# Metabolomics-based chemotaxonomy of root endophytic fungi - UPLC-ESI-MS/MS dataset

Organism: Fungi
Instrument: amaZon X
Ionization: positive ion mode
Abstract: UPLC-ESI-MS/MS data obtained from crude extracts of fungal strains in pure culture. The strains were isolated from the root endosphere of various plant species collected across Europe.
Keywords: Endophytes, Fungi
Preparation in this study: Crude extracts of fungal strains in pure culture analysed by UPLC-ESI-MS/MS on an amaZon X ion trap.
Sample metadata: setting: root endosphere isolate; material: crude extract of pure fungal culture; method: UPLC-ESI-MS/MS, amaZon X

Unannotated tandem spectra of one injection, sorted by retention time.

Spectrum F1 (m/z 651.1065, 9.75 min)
{"mz": [239.0939,310.1327,334.3032,335.2058,337.1336,338.1599,339.1880,350.1204,353.1424,388.1571,405.2264,451.2308,452.2139,463.3166,506.3152,507.2437,525.2505,538.3058,564.2114,608.2943,631.0516,636.2886],
 "rel": [40,33,11,11,10,82,16,7,17,8,9,42,12,7,14,43,89,8,7,100,11,100]}

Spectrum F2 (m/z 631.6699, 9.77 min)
{"mz": [232.0970,247.0812,261.2578,275.2156,283.1016,313.2060,331.1954,335.2210,349.2550,386.1303,400.2387,402.2395,467.2985,471.3816,478.2505,485.2975,487.1934,595.3035,613.3323,614.2936,615.3168,616.2498],
 "rel": [28,9,11,26,7,11,14,11,15,8,11,11,11,8,7,16,7,8,34,100,31,14]}

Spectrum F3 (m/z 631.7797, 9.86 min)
{"mz": [214.0367,232.0990,247.0909,261.1963,275.1850,283.0994,317.2480,331.2433,335.2422,358.2543,386.2620,400.2244,471.2533,472.2905,478.3008,485.3029,586.3505,596.3288,613.2363,613.9127,614.2696,615.2987],
 "rel": [13,22,48,46,24,12,15,12,20,12,25,11,39,12,25,13,16,12,29,10,100,58]}

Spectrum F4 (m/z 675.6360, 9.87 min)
{"mz": [233.1019,336.1898,352.1670,370.1830,426.3484,442.2873,467.1882,565.2360,588.3180,589.4083,610.2141,623.7714,638.2489,639.2169,640.2817,641.3345,655.3676,656.3246,657.3158,658.2789,659.3823,673.3150],
 "rel": [4,10,13,4,4,5,7,12,7,4,4,4,10,4,5,4,6,48,100,52,15,4]}

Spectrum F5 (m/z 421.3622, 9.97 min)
{"mz": [146.9634,203.0160,220.9953,222.0775,321.1114,322.1293,323.1607,379.2968],
 "rel": [26,11,15,2,100,12,3,3]}

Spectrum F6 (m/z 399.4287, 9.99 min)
{"mz": [143.0151,199.0384,199.9948,296.2864,299.1040,300.1292,338.3269,339.3002,380.3420,381.3416,383.1807],
 "rel": [2,50,4,5,100,13,27,6,24,10,4]}

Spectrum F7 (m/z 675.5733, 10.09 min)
{"mz": [214.1068,232.0932,283.1470,301.2308,375.3013,426.2795,444.3353,511.3239,620.3121,639.3507,640.3424,647.3294,656.3577,657.3235,658.3140,659.2853],
 "rel": [2,5,2,2,2,3,2,6,3,6,8,3,8,100,66,15]}

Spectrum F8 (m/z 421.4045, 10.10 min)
{"mz": [135.0842,146.8960,147.0523,161.0843,202.9134,221.0402,226.0942,292.1782,297.1351,321.1041,335.2368,353.1570,359.2952,362.2092,366.0530,379.2563,387.4613,393.0846,397.8343,398.9908,403.1222,405.1716],
 "rel": [6,27,10,5,13,11,8,7,8,100,6,13,7,7,10,7,7,6,7,5,8,11]}

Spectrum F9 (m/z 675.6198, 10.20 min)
{"mz": [232.1012,275.2322,301.2035,396.1191,397.0831,398.0612,444.2562,445.2965,446.2534,453.1676,546.7199,620.2661,627.2017,630.2470,640.2919,641.2409,656.2649,657.3117,658.2775,659.2618,660.2597,664.7719],
 "rel": [18,4,5,8,10,7,14,7,5,7,5,7,11,4,9,6,9,100,73,27,10,6]}

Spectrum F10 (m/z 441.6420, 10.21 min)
{"mz": [227.1413,253.1754,255.1307,267.1672,283.1163,285.2078,293.1796,299.1176,311.1431,312.1439,327.1470,329.1437,339.1464,341.1301,357.1123,395.1895,405.2574,407.2727,422.3163,423.1996,424.2238,425.2316],
 "rel": [9,10,11,13,28,14,19,27,71,23,15,24,21,10,17,18,12,11,10,100,27,18]}

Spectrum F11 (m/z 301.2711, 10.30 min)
{"mz": [131.0219,145.1157,166.1379,201.9279,227.0529,236.2759,240.1781,245.0468,246.1290,256.2726,263.0216,264.2511,265.2740,266.1156,281.2837,282.2291,285.0120,291.1343,291.9289,297.7094,298.7133,299.2809],
 "rel": [11,11,14,11,26,22,15,100,35,11,11,34,18,14,50,43,26,28,20,22,17,18]}

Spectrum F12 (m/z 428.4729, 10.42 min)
{"mz": [213.1662,247.1444,254.0218,265.1429,269.1032,271.1633,285.1461,299.1994,309.2834,310.2761,311.2010,325.1295,383.2071,391.2910,393.2439,409.2639,410.1968,411.2511,412.2681],
 "rel": [2,2,2,2,2,4,4,4,100,21,4,4,3,3,3,27,8,19,3]}

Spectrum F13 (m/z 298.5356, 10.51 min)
{"mz": [123.1488,135.1413,142.1473,173.1471,179.9696,182.1158,185.9435,201.1667,203.1469,212.1157,223.2406,233.1479,238.0531,241.1780,243.2880,245.1775,255.0525,276.8657,279.1990,279.7700,280.1813,288.2718],
 "rel": [3,3,4,3,11,3,7,3,3,4,6,3,2,2,4,4,2,5,100,10,32,6]}

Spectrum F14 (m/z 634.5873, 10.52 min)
{"mz": [218.1266,308.1162,309.1266,326.1212,336.1618,337.2155,338.2219,354.1573,421.2017,422.2287,449.2207,450.2223,521.2114,522.1951,523.2253,549.2257,550.2318],
 "rel": [6,25,5,3,50,13,3,7,33,11,18,4,100,31,4,55,18]}

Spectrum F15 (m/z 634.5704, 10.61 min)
{"mz": [218.1084,236.1454,308.1194,309.1177,326.1009,336.1381,337.1489,354.1057,375.1367,405.2395,421.2052,422.2458,449.2264,450.1896,521.2116,522.2088,523.2066,535.3328,549.2172,550.2965,617.2623,618.2563],
 "rel": [4,2,27,10,7,51,11,11,7,2,33,4,21,5,100,31,6,3,47,13,32,9]}

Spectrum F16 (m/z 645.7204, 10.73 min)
{"mz": [200.1576,218.1497,269.1042,303.2659,304.2916,341.2300,359.2605,360.2551,363.1469,377.3578,400.3299,428.2965,429.3179,481.2354,499.3299,545.0487,609.2982,610.2732,627.3275,628.2806,629.3005,630.3292],
 "rel": [6,19,11,39,8,7,17,4,7,7,7,25,6,10,9,4,5,10,37,100,34,6]}

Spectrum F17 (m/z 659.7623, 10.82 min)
{"mz": [214.0950,215.0663,232.1225,283.1089,303.3147,304.2818,359.2807,377.2070,378.3644,400.2804,428.2687,429.2891,451.2506,495.3242,513.3048,514.3264,624.3009,625.3089,641.3573,642.2971,643.3233,644.3122],
 "rel": [11,6,28,8,30,9,21,17,6,8,17,6,6,7,18,7,12,5,36,100,35,7]}

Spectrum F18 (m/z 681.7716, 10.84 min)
{"mz": [349.0756,350.0984,351.0517,405.1649,491.2943,534.2999,535.3234,536.3056,553.3105,554.3130,555.3617,566.3291,594.2830,620.3690,621.3539,636.3220,637.2922,638.3452,663.3581,664.3002,665.2700,666.2983],
 "rel": [7,5,4,12,5,9,42,13,46,17,6,4,10,4,4,60,21,8,5,100,31,7]}

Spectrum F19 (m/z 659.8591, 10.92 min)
{"mz": [214.1113,218.0807,232.1218,303.2792,336.1370,341.2258,354.1970,359.3367,377.2896,428.3036,430.3201,449.2370,495.2737,513.3417,514.2654,549.2368,624.3067,640.3046,641.3030,642.3419,643.3132,644.2715],
 "rel": [7,14,22,25,100,4,10,6,8,11,12,34,4,9,5,86,6,7,30,53,24,18]}

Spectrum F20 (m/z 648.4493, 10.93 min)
{"mz": [218.0761,250.0237,303.1927,322.1607,336.1407,350.1459,354.1425,363.0965,430.3023,435.1800,436.1642,449.2155,463.2285,464.2568,521.2577,535.2578,536.2030,549.2157,550.2174,559.3254,563.2885,630.2610],
 "rel": [6,8,8,15,36,7,7,6,8,45,14,6,65,14,15,100,27,23,9,8,20,7]}

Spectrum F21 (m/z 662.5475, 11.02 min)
{"mz": [196.2114,218.0816,236.1127,336.1190,337.1164,338.0846,354.1856,449.1979,450.2804,549.2126,550.2281,551.2001,562.2830],
 "rel": [2,11,4,65,19,2,10,31,9,100,29,8,2]}

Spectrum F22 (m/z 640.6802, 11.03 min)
{"mz": [186.1286,196.0963,197.1251,214.1017,314.1754,315.1157,399.2741,427.2675,428.1852,444.9880,445.2985,447.0884,527.2401,528.2417,529.2669,611.8435,612.2013,613.3566],
 "rel": [10,100,17,52,8,3,2,17,3,4,2,2,30,12,2,3,9,4]}

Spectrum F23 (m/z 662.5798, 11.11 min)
{"mz": [218.1403,236.1428,336.1508,337.1603,338.1429,354.1868,449.2242,450.2029,467.2470,549.2438,550.2233,551.2668],
 "rel": [8,2,58,17,4,8,28,7,2,100,37,9]}

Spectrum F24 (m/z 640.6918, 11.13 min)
{"mz": [186.1672,196.0741,197.1116,214.1177,215.0699,216.0998,268.0917,314.1966,427.2386,428.2667,445.0960,446.2416,527.2414,528.3231,612.2619,613.2852],
 "rel": [6,100,11,54,5,2,3,8,23,7,8,2,47,10,18,8]}

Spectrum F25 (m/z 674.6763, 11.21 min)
{"mz": [229.0978,247.0790,298.1082,303.2529,304.2403,341.2650,359.2239,377.2911,400.2836,410.2037,428.3120,429.3012,466.1845,495.3718,496.3382,513.3323,514.3220,520.3153,628.3324,638.2631,656.3165,657.3120],
 "rel": [8,67,15,57,11,10,27,23,10,9,33,11,9,26,8,57,17,24,21,14,100,35]}

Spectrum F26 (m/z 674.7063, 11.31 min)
{"mz": [247.1124,248.1055,298.0832,303.2806,304.2436,341.2015,359.2862,377.3179,428.2841,429.3185,495.3356,496.3235,513.3160,514.3226,520.2826,521.3197,628.2847,638.2431,656.3413,657.2837,658.2719,672.8475],
 "rel": [100,14,15,55,14,21,31,25,54,13,13,15,53,25,30,15,22,16,92,50,17,15]}

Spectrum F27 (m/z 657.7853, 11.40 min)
{"mz": [640.3228,641.2919,642.2624],
 "rel": [100,39,5]}

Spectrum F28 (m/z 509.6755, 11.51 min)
{"mz": [165.0720,218.9562,257.1173,269.0577,277.0684,327.1757,359.1055,371.1718,375.3056,377.2472,417.2593,418.2025,433.2342,445.1529,449.2227,459.1648,463.1324,477.2026,479.2664,486.0291,490.2079,493.1299],
 "rel": [49,37,18,25,45,94,18,53,34,29,48,17,25,41,23,26,18,100,30,17,27,33]}

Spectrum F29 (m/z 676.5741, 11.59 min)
{"mz": [218.1299,232.1866,336.1604,337.1666,338.1426,350.2187,351.1914,354.1584,368.1797,449.2152,450.2895,463.2480,464.2627,467.2177,481.2408,549.2628,550.2568,551.2664,563.2759,564.2316,565.2208],
 "rel": [8,3,72,15,2,28,8,7,4,15,4,25,10,2,3,55,18,2,100,33,6]}

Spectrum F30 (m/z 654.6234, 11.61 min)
{"mz": [186.1153,196.1323,197.1420,200.1106,210.1503,211.1376,214.1163,215.1464,228.1283,229.1864,314.1323,427.2181,441.2584,442.2676,445.2119,459.2064,527.2271,528.2008,541.2574,542.2289,626.2839,627.2863],
 "rel": [3,100,10,4,75,7,52,6,23,4,5,11,28,7,4,4,12,4,36,12,23,6]}

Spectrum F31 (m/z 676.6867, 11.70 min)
{"mz": [218.1226,232.1446,236.1486,336.1646,337.1727,338.2258,350.1711,351.2191,354.1663,368.1942,449.2141,463.2299,464.2690,549.2572,550.2336,551.1844,563.2630,564.2511,565.2941,632.2502],
 "rel": [5,5,3,63,18,2,34,11,5,4,11,23,10,48,16,2,100,32,3,3]}

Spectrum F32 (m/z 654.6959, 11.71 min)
{"mz": [196.1101,197.1215,210.1448,211.0927,214.1065,215.0954,228.1226,314.1514,328.1695,427.2305,428.1165,441.2192,442.2166,460.0486,527.2634,528.2556,541.2699,542.2892,543.2584,555.2723,626.2651,627.3071],
 "rel": [67,10,100,9,45,7,24,3,3,10,3,27,5,3,20,6,35,11,7,3,22,7]}

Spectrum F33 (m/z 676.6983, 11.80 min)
{"mz": [218.1566,232.1779,236.1239,336.1414,337.1237,338.1252,350.1729,351.1704,352.1765,354.1396,368.1519,369.1343,449.2119,463.2477,464.1967,481.2622,549.2582,550.2455,551.3146,563.2632,564.2520,565.2362],
 "rel": [8,4,4,65,16,4,36,10,2,8,3,3,10,26,13,3,46,13,3,100,37,6]}

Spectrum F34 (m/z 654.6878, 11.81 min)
{"mz": [196.1396,197.1870,200.0824,210.1247,211.1858,214.1035,215.1000,228.1232,229.0336,282.2490,314.1661,413.1187,427.2625,441.2776,442.2470,445.1953,527.2331,528.2440,541.2650,542.2242,626.3533,627.2487],
 "rel": [100,10,6,97,14,50,3,30,4,4,3,3,21,23,8,5,25,8,30,7,13,12]}

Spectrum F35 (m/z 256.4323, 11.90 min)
{"mz": [100.1061,102.1424,103.1143,106.9995,109.1419,111.0812,114.0369,117.1200,121.1407,130.1461,135.1553,144.1897,145.1808,163.0953,172.1498,186.2016,200.2127,201.0575,219.1534,225.1467,228.1582,233.8344],
 "rel": [7,100,5,3,3,6,5,6,6,19,5,19,3,8,6,18,14,3,4,5,3,6]}

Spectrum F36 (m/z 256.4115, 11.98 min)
{"mz": [102.1205,109.1435,114.1037,116.1189,130.1472,135.1514,143.9918,147.1029,149.1698,158.1290,171.1098,172.1971,186.2169,192.9336,197.1525,199.0912,200.1223,201.2093,214.1109,220.0845,237.1415,238.1512],
 "rel": [100,7,8,54,22,8,8,5,9,17,7,15,6,5,6,8,15,8,6,8,34,6]}

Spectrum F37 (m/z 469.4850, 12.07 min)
{"mz": [191.0678,238.1781,245.1232,256.2404,287.1686,299.1345,301.2144,311.1106,325.1712,326.2174,343.2325,344.1489,353.2245,369.0883,379.1200,385.2016,409.2502,425.1469,435.3171,438.3343,444.4596,453.2365],
 "rel": [4,4,3,3,13,28,4,3,100,10,7,7,8,4,4,4,6,5,5,4,3,4]}

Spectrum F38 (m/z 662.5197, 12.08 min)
{"mz": [218.1098,236.1474,336.1674,337.1713,338.1631,354.2012,434.2404,435.2589,449.2162,450.2263,548.2935,549.2253,550.2328,551.2540,607.2662,623.9927,633.9419,642.3715,645.4900,654.2887,655.2801,660.3309],
 "rel": [9,2,61,11,4,10,9,3,33,7,15,100,37,14,7,2,2,3,2,7,4,3]}

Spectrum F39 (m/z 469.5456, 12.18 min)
{"mz": [159.0821,163.1016,201.0998,205.1009,231.0462,249.0658,287.2205,299.2384,309.0907,312.3790,325.1931,342.2004,353.2864,354.2602,355.2274,381.1499,411.2691,415.1085,423.1587,451.2533,452.2222,453.2669],
 "rel": [14,16,17,14,16,31,15,14,89,23,47,14,36,14,28,16,29,100,15,33,18,33]}

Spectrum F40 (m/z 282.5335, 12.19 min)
{"mz": [107.1284,109.1493,121.1389,128.1486,135.1595,139.1590,149.1473,151.1579,163.1075,167.1445,170.1385,177.1850,181.0975,184.1325,191.2127,198.2002,205.1934,226.2130,247.2174,248.2122,265.2178,266.2120],
 "rel": [4,10,7,5,14,3,14,4,12,4,4,9,3,4,7,3,4,3,100,14,73,19]}

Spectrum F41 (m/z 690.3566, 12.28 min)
{"mz": [232.1094,313.2911,336.1583,350.1690,351.2065,360.2064,463.2548,477.2516,522.2853,522.8348,523.4205,523.7077,524.3444,524.7668,525.2227,525.7294,526.2787,563.2317,564.2372,565.2510,577.2473,578.2651],
 "rel": [3,3,8,24,5,3,7,5,3,4,12,3,100,53,45,22,4,26,8,4,20,8]}

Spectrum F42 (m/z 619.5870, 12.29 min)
{"mz": [210.0858,309.1939,314.1797,319.8047,357.1365,379.8346,387.2092,437.1582,454.3126,485.1784,524.0579,549.0958,586.2573,587.3536,591.5838,601.1996,602.2251,603.2153,604.2332],
 "rel": [5,2,3,5,2,2,3,3,5,11,2,3,3,3,3,100,45,17,3]}

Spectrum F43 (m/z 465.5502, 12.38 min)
{"mz": [291.0214,298.1164,325.0533,325.8956,339.9907,360.2717,377.1473,379.3032,387.1469,397.2403,403.2563,420.2720,421.2924,422.2606,423.3305,425.0843,429.3976,437.2465,438.4594,445.3100,447.2129,448.1446],
 "rel": [5,29,7,4,13,6,7,9,10,4,4,11,68,25,11,8,8,4,4,4,100,40]}

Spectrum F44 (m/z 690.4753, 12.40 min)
{"mz": [232.1141,336.1649,337.2003,350.1762,351.1714,354.2010,364.1936,368.1500,463.2454,464.2000,477.2585,478.2357,524.2673,524.7570,525.2681,525.8127,563.2585,564.2450,565.3157,577.2606,578.2603,579.2662],
 "rel": [9,25,7,77,17,5,4,8,24,5,12,4,21,11,13,6,100,34,5,65,23,4]}

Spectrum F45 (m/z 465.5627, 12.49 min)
{"mz": [167.1465,177.1154,238.2408,305.2722,307.2017,321.0915,326.2424,353.1878,419.3076,421.2563,422.2397,423.4174,437.1779,439.8072,445.2920,446.3632,447.2021,448.2672,449.0848,449.3656,452.8968,455.7540],
 "rel": [12,13,15,26,14,14,17,23,22,43,53,20,15,16,18,42,100,87,15,20,31,20]}

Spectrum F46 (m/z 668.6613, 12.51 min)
{"mz": [196.1088,200.0525,210.1573,211.1793,214.1427,228.0928,229.0818,328.1001,441.2214,455.2957,459.1633,479.2721,514.3212,541.2388,542.2985,555.2971,556.2377,639.8702,640.2813,641.1154,641.3588,664.3792],
 "rel": [17,5,100,8,16,26,3,2,16,10,4,2,3,21,7,10,6,2,13,2,3,2]}

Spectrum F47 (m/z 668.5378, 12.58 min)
{"mz": [196.1497,200.1003,210.1133,211.1537,214.1517,228.1459,289.0961,441.1946,442.2333,455.2036,541.2585,542.2547,555.3154,556.3716,631.3898,640.2448,648.3221,649.1294,662.3330,663.2887,664.2869,666.3461],
 "rel": [26,10,100,18,12,31,6,17,7,9,47,9,23,14,7,12,7,10,21,30,10,12]}

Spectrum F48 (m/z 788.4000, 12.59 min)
{"mz": [433.2946,435.3038,436.3217,451.2944,452.2484,453.3001,480.2661,498.2647,516.1661,569.3983,705.3626,706.3370,707.3044,708.3124,712.5008,751.0471,751.8987,752.3092,769.5112,770.1740,770.4135,781.9551],
 "rel": [20,87,24,33,37,28,26,100,13,19,19,14,71,19,20,14,15,22,20,60,14,22]}

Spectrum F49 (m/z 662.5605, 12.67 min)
{"mz": [218.1744,336.1499,337.1425,348.1453,354.1276,434.2469,449.2101,450.2148,462.2697,530.2800,548.2661,549.2458,550.2605,551.2472,563.4058,576.2140,577.2658,603.3263,607.2543,642.3765,643.2580,644.2086],
 "rel": [7,62,13,7,8,10,26,10,20,7,27,100,37,18,7,24,11,5,11,7,6,5]}

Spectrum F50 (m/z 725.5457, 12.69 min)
{"mz": [393.2973,405.2565,417.2648,423.2758,435.2691,436.2636,453.2720,453.8142,454.2722,671.4644,689.5522,690.4623,694.7933,695.2894,705.3679,705.8058,706.2165,706.6171,707.2753,708.1830,723.4184,723.9028],
 "rel": [3,5,4,8,100,25,52,3,14,2,4,3,3,17,3,5,7,7,28,5,5,3]}

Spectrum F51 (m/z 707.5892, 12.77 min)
{"mz": [251.1687,377.2147,399.2933,400.3378,405.3259,417.3080,418.2777,423.3350,435.2634,436.2387,453.2649,578.2361,663.3262,664.6494,670.4134,671.5013,678.2863,688.6805,689.3618,690.1453,690.4386,705.3513],
 "rel": [4,6,15,5,8,36,10,4,75,12,21,7,5,4,4,7,4,7,100,17,16,63]}

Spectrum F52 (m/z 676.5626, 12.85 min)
{"mz": [303.2327,336.1494,349.1965,353.1758,419.1951,430.2438,448.2650,449.2734,450.3133,463.2466,477.1770,531.3397,544.2548,562.2996,563.2536,564.2402,577.2783,578.2078,591.2207,648.3123,658.2803,673.8862],
 "rel": [3,2,5,3,3,6,55,15,4,7,3,4,5,100,35,7,11,3,5,6,3,3]}

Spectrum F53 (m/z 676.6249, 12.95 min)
{"mz": [232.1386,303.2440,349.2109,353.1961,402.2864,448.2701,449.2310,463.2996,477.2511,531.2939,544.2675,562.2775,563.2668,564.2891,577.2618,578.2913,591.2632,648.2780,649.3579,672.3719],
 "rel": [2,3,6,3,2,57,19,7,3,3,3,100,31,6,12,3,5,5,2,2]}

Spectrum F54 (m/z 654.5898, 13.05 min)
{"mz": [210.1324,211.0920,345.1101,346.1959,445.2392,446.2791,456.2348,457.2167,639.3593],
 "rel": [100,9,2,3,93,19,16,4,5]}

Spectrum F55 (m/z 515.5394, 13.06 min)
{"mz": [208.9590,226.1154,237.0840,285.2401,286.3030,288.8969,305.0580,359.1496,415.1624,459.2408,471.2575,473.2325,476.0177,479.2683,481.4413,496.2364,497.1350,497.5511,498.3133,499.1866,500.3375,506.3656],
 "rel": [29,37,46,38,46,31,70,56,55,39,52,37,54,42,39,60,100,40,92,51,34,55]}

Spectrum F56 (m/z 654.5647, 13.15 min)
{"mz": [210.1479,211.1520,346.1369,445.2317,446.2362,456.1964,457.3223,637.3230,639.2802,649.3550,649.8337],
 "rel": [87,11,2,100,21,15,4,3,3,2,3]}

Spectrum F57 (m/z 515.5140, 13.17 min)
{"mz": [246.9680,264.2081,265.1484,346.2455,395.1531,397.1608,405.1072,417.2976,457.2517,470.2718,479.3406,481.1864,481.3653,482.3877,485.2126,493.3976,496.0389,497.2310,499.3560,499.7788,507.2755,508.2728],
 "rel": [46,94,63,54,50,78,87,44,97,89,60,50,51,56,48,72,100,86,62,43,54,43]}

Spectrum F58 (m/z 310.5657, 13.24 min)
{"mz": [109.1308,121.1237,123.1400,125.1295,128.0721,135.1613,149.1448,153.0746,163.1267,165.1530,177.1520,191.1745,193.2065,205.1786,219.2292,223.1875,240.2658,275.2388,276.1928,292.2371,293.2453,294.2672],
 "rel": [8,6,6,5,3,8,13,3,7,3,4,7,7,3,7,4,4,86,19,4,100,14]}

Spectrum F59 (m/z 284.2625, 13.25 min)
{"mz": [103.1415,107.0628,109.1373,125.0606,134.1159,135.0224,137.0467,144.1133,151.0275,185.0856,186.9754,199.1469,209.1779,213.0004,214.2438,223.9288,247.2369,248.3094,265.1675,266.0916,266.2449,267.7720],
 "rel": [16,18,7,8,26,20,24,14,9,7,6,7,6,8,5,10,79,23,100,11,10,6]}

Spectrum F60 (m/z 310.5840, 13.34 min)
{"mz": [121.1409,123.1573,125.1325,135.1208,139.1357,142.1212,149.1409,163.1558,165.1939,177.2115,179.1375,191.1840,198.1417,205.2240,219.1923,226.1317,240.2325,254.2587,275.2605,276.2641,293.2363,294.2543],
 "rel": [9,5,6,10,5,4,15,11,5,5,5,7,4,7,5,5,4,5,93,17,100,18]}
